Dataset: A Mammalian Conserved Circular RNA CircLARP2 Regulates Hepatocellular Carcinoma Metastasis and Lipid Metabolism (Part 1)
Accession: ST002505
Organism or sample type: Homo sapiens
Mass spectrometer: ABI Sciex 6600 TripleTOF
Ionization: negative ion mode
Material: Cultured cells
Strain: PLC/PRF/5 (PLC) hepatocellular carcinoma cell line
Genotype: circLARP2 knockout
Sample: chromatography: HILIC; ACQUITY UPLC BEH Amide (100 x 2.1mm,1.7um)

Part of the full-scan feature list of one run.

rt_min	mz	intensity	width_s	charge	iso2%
11.34	1612.2292	2.8e5	7	1	66
11.34	929.6167	2.2e5	4	-	-
11.34	816.1864	2.1e5	9	-	-
11.36	1217.7927	4.4e5	8	1	-
11.36	844.5540	3.5e5	7	-	-
11.36	1171.7884	2.3e5	4	-	-
11.36	1616.2232	2.2e5	9	1	-
11.36	622.4905	1.9e5	8	-	-
11.36	946.5748	1.6e5	6	-	-
11.36	1574.1954	1.4e5	6	-	-
11.37	884.6003	1.2e6	8	1	12
11.37	1124.7355	6.5e5	7	1	28
11.37	903.6004	5.2e5	7	1	-
11.37	716.5628	4.7e5	9	1	-
11.37	538.5226	2.9e5	8	-	-
11.37	926.5772	2.3e5	10	-	-
11.37	952.5867	1.5e5	5	-	-
11.39	891.5994	1.1e6	7	1	-
11.39	1466.9147	9.9e5	6	1	44
11.39	762.5450	8.5e5	5	1	-
11.39	704.5267	6.5e5	6	1	-
11.39	959.5302	6.3e5	8	2	-
11.39	828.5761	4.8e5	14	1	-
11.39	854.6325	2.6e5	7	-	-
11.39	810.6061	1.7e5	9	-	-
11.39	760.5168	1.6e5	10	-	-
11.39	233.1551	1.5e5	8	-	-
11.39	865.5811	1.5e5	4	-	-
11.41	932.6419	6.0e5	9	1	-
11.41	1420.1145	2.6e5	6	1	-
11.41	808.6042	2.4e5	8	-	-
11.41	1191.7763	1.8e5	7	-	-
11.41	891.6842	1.6e5	5	-	-
11.41	746.5169	1.6e5	12	1	-
11.41	1145.7738	1.1e5	4	-	-
11.42	826.6006	5.8e5	8	1	-
11.42	836.5456	5.5e5	6	1	26
11.42	1440.8983	5.0e5	6	1	-
11.42	860.5462	3.3e5	7	1	-
11.42	1494.0961	3.3e5	6	-	-
11.42	1541.1637	2.0e5	6	-	-
11.44	1472.1517	9.4e5	12	1	-
11.44	830.4908	9.2e5	10	-	-
11.44	906.6266	5.4e5	8	1	-
11.44	1376.0516	4.4e5	6	1	-
11.44	836.5063	2.7e5	11	1	-
11.44	1444.0949	2.3e5	9	1	-
11.44	1502.1528	2.0e5	6	-	-
11.46	1176.7673	9.4e5	8	1	-
11.46	1470.0972	6.9e5	11	1	-
11.46	1512.1429	4.1e5	11	1	-
11.46	786.6122	2.1e5	6	-	-
11.46	924.5978	1.7e5	5	-	-
11.46	738.5114	9.9e4	9	-	-
11.47	1424.0525	6.5e5	7	1	53
11.47	798.5306	4.9e5	8	1	-
11.47	801.5763	3.3e5	10	-	-
11.47	797.5919	2.7e5	7	-	-
11.47	824.5447	1.5e5	5	-	-
11.47	822.6082	1.2e5	6	-	-
11.49	1432.0801	1.2e6	6	1	28
11.49	890.6331	7.1e5	7	1	-
11.49	1474.1559	4.1e5	12	-	-
11.49	436.2847	3.0e5	9	-	-
11.49	293.1767	2.4e5	12	-	-
11.49	1475.0683	2.4e5	5	-	-
11.49	784.4931	2.1e5	6	-	-
11.49	418.2738	2.0e5	5	-	-
11.49	743.5805	1.8e5	16	-	-
11.49	814.5143	1.6e5	8	-	-
11.49	255.2337	1.3e5	12	-	-
11.51	700.1908	1.1e6	11	1	-
11.51	281.2495	8.4e5	9	1	-
11.51	700.8552	7.3e5	11	1	-
11.51	1458.0991	5.1e5	8	1	-
11.51	852.6152	2.3e5	14	-	-
11.51	744.5908	2.0e5	8	-	-
11.51	844.6491	1.6e5	8	-	-
11.52	700.8917	5.4e5	8	-	-
11.52	1502.0936	5.2e5	5	1	-
11.52	1498.1560	4.2e5	8	1	-
11.52	1478.9174	4.1e5	8	1	-
11.52	831.4943	3.7e5	12	-	-
11.52	1528.1180	3.1e5	8	1	86
11.52	1435.1344	2.9e5	8	-	-
11.52	1486.1296	1.7e5	10	-	-
11.52	814.5594	1.7e5	8	-	-
11.54	764.5599	6.9e5	11	-	-
11.54	718.5782	6.9e5	10	1	-
11.54	934.6585	5.2e5	11	1	-
11.54	789.5551	4.8e5	22	-	-
11.54	1367.8451	3.4e5	6	1	-
11.54	1450.0661	3.0e5	6	1	-
11.54	880.5066	2.0e5	8	-	-
11.54	1508.1192	2.0e5	8	-	-
11.56	231.9320	3.7e5	17	-	-
11.56	878.6316	3.6e5	12	1	-
11.56	726.1817	3.5e5	7	-	-
11.56	943.6309	3.4e5	9	-	-
11.56	856.5047	3.3e5	5	-	-
11.56	726.8921	2.5e5	8	-	-
11.57	864.6152	9.8e5	9	1	-
11.57	1462.1277	5.3e5	6	1	42
11.57	844.5505	4.4e5	7	1	-
11.57	726.1947	3.3e5	9	-	-
11.57	726.9203	2.7e5	8	-	-
11.59	1538.1572	6.1e5	9	1	-
11.59	1564.1734	3.6e5	11	1	-
11.59	1568.1942	2.4e5	5	-	-
11.59	716.5626	2.2e5	6	-	-
11.59	705.5560	1.9e5	7	-	-
11.59	896.6400	1.8e5	4	-	-
11.59	892.6049	1.5e5	4	-	-
11.59	554.5166	1.3e5	5	-	-
11.61	897.6390	5.6e5	7	1	-
11.61	942.6922	5.3e5	7	1	-
11.61	874.5828	4.6e5	6	1	-
11.61	1511.1927	3.3e5	4	1	-
11.61	1485.1735	3.2e5	6	1	-
11.61	1557.1592	2.0e5	6	-	-
11.62	823.5842	2.9e5	17	-	-
11.64	704.5526	1.1e6	10	-	-
11.64	1594.2081	9.1e5	7	1	51
11.64	742.5788	5.3e5	10	-	-
11.64	916.6766	5.3e5	7	1	-
11.64	944.6336	2.2e5	8	-	-
11.65	1617.2566	9.7e5	8	1	51
11.65	1491.1594	5.9e5	10	-	-
11.65	824.5827	2.7e5	13	-	-
11.65	1578.2056	2.6e5	11	-	-
11.65	233.1550	1.1e5	7	-	-
11.67	1591.2366	1.1e6	8	1	54
11.67	832.1838	9.0e5	9	-	-
11.67	1540.1670	5.2e5	14	-	-
11.67	849.6011	3.6e5	13	-	-
11.67	960.6774	2.6e5	12	-	-
11.68	892.6452	5.2e5	10	1	-
11.68	1688.2102	4.3e5	12	1	78
11.68	1590.2058	3.7e5	8	-	-
11.68	859.0974	3.6e5	9	-	-
11.68	773.5360	3.2e5	9	-	-
11.68	1399.1028	2.0e5	5	1	-
11.70	1672.2534	8.9e5	9	1	56
11.70	962.5712	4.8e5	15	1	-
11.70	858.1738	3.9e5	10	-	-
11.70	848.5945	2.6e5	17	-	-
11.72	1541.1754	4.7e5	16	1	-
11.72	1714.2270	3.9e5	10	1	45
11.72	1604.2189	3.3e5	13	1	-
11.72	859.0690	3.1e5	8	-	-
11.73	1014.7128	1.1e6	11	1	22
11.73	1631.2375	2.0e5	13	-	-
11.75	822.5841	6.0e5	17	-	-
11.75	968.7077	3.6e5	10	-	-
11.75	1579.2146	3.5e5	20	1	-
11.75	1205.7927	2.5e5	6	1	-
11.75	719.5815	1.4e5	12	-	-
11.76	1643.2763	1.2e6	9	1	67
11.76	688.5306	1.2e6	11	1	-
11.76	866.6302	1.2e6	13	1	-
11.76	818.5774	9.8e5	8	1	-
11.76	1669.2888	4.4e5	11	1	-
11.76	1567.2018	3.3e5	9	1	-
11.78	923.6521	9.2e5	14	1	18
11.78	568.5329	6.3e5	7	-	-
11.78	883.6311	3.2e5	10	-	-
11.78	943.6925	1.6e5	5	-	-
11.80	988.6993	8.8e5	6	-	-
11.80	1582.1837	6.1e5	7	1	57
11.80	985.6191	1.6e5	4	-	-
11.80	862.5614	1.3e5	8	-	-
11.81	1553.2016	3.0e5	8	1	-
11.81	1538.1217	2.6e5	5	1	-
11.81	968.5873	2.5e5	13	1	-
11.81	899.5200	1.6e5	5	-	-
11.81	1502.1563	1.6e5	10	-	-
11.83	897.6362	6.3e5	7	1	-
11.83	1528.1701	2.7e5	9	1	-
11.83	934.6593	2.1e5	12	1	-
11.83	943.6303	2.1e5	5	-	-
11.83	904.5329	1.5e5	5	-	-
11.83	760.5160	1.1e5	10	-	-
11.84	782.6104	2.5e5	10	1	-
11.84	694.6014	1.6e5	5	-	-
11.84	746.5160	1.4e5	9	-	-
11.86	1164.7669	1.1e6	7	1	26
11.86	828.6176	1.1e6	9	-	-
11.86	744.5950	6.0e5	7	1	-
11.86	988.5834	2.5e5	14	-	-
11.86	918.6195	1.8e5	8	-	-
11.88	782.5344	5.1e5	10	1	-
11.88	870.5665	4.5e5	6	1	-
11.88	788.5851	4.3e5	13	-	-
11.88	791.5790	3.7e5	5	-	-
11.88	872.6054	3.5e5	8	1	-
11.88	916.6475	2.6e5	7	1	-
11.88	1590.1862	1.8e5	10	1	-
11.88	910.6191	1.7e5	9	-	-
11.88	594.5489	1.6e5	5	-	-
11.88	856.5062	1.5e5	6	-	-
